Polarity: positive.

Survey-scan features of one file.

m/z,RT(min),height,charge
143.960,11.95,2.6e1,-
113.021,11.97,1.7e1,-
545.359,12.00,2.4e1,-
128.954,12.00,1.8e1,-
139.992,12.01,4.5e1,-
143.965,12.03,3.4e1,-
445.288,12.04,3.3e1,1
158.964,12.05,5.1e1,-
331.272,12.06,3.6e1,-
673.385,12.06,1.5e1,-
401.268,12.07,6.8e1,-
410.325,12.07,2.1e1,-
154.970,12.07,1.5e1,-
357.249,12.08,6.4e1,-
410.331,12.08,1.9e1,-
165.984,12.08,1.8e1,-
112.521,12.08,2.1e1,-
158.001,12.08,2.0e1,-
140.998,12.08,1.7e1,-
335.247,12.10,6.3e1,-
143.960,12.10,2.3e1,-
561.250,12.11,3.0e1,1
653.182,12.11,2.7e1,-
115.970,12.11,2.4e1,-
598.256,12.12,4.9e1,-
436.265,12.13,8.6e1,-
158.963,12.13,4.1e1,-
476.249,12.13,3.6e1,-
1050.512,12.13,3.2e1,-
271.979,12.13,1.7e1,-
437.258,12.13,2.8e1,-
1051.507,12.15,2.4e1,-
141.988,12.15,2.1e1,-
619.240,12.16,6.6e1,1
655.191,12.16,1.5e1,-
262.141,12.18,3.0e1,-
261.211,12.18,1.6e1,-
337.265,12.19,4.8e1,-
297.132,12.19,4.5e1,-
599.245,12.19,2.0e1,-
499.313,12.19,6.8e1,-
524.261,12.19,6.8e1,2
296.130,12.19,4.3e1,-
525.258,12.19,4.1e1,-
595.229,12.19,2.7e1,-
276.625,12.20,3.1e1,-
538.279,12.20,2.3e1,-
113.020,12.20,2.3e1,-
523.750,12.20,2.1e1,-
158.005,12.20,1.6e1,-
480.280,12.21,5.7e1,-
596.224,12.21,2.9e1,-
520.313,12.22,1.8e1,-
128.953,12.22,1.5e1,-
545.358,12.24,2.4e1,-
539.286,12.24,1.8e1,-
336.258,12.24,1.6e1,-
139.990,12.25,3.9e1,-
277.207,12.26,8.6e1,-
295.220,12.26,3.2e1,-
143.961,12.26,2.7e1,-
317.210,12.26,1.7e1,-
433.215,12.28,6.6e1,-
545.343,12.28,2.4e1,-
141.964,12.29,4.4e1,-
112.521,12.29,2.5e1,-
415.198,12.30,5.3e1,-
158.966,12.30,4.0e1,-
455.189,12.30,2.2e1,-
145.958,12.30,1.7e1,-
128.957,12.30,1.7e1,-
433.211,12.32,4.5e1,-
261.216,12.32,2.0e1,-
141.958,12.33,2.9e1,-
158.004,12.33,2.1e1,-
110.022,12.34,3.6e1,-
415.208,12.35,4.8e1,-
111.524,12.35,4.1e1,-
154.968,12.36,1.6e1,-
335.242,12.37,6.3e1,-
321.176,12.39,1.5e1,-
139.990,12.40,4.6e1,-
111.525,12.42,3.7e1,-
481.281,12.44,4.9e1,-
100.514,12.46,5.2e1,-
158.963,12.46,4.1e1,-
112.521,12.46,2.3e1,-
110.024,12.47,2.8e1,-
182.965,12.48,3.0e1,-
139.990,12.49,5.8e1,-
186.975,12.50,3.3e1,-
482.282,12.50,2.5e1,-
539.288,12.51,7.3e1,1
158.000,12.51,1.7e1,-
355.271,12.52,4.6e1,-
337.263,12.52,2.9e1,-
335.249,12.52,2.8e1,-
534.325,12.52,2.4e1,-
412.189,12.52,2.8e1,-
288.625,12.54,2.6e1,-
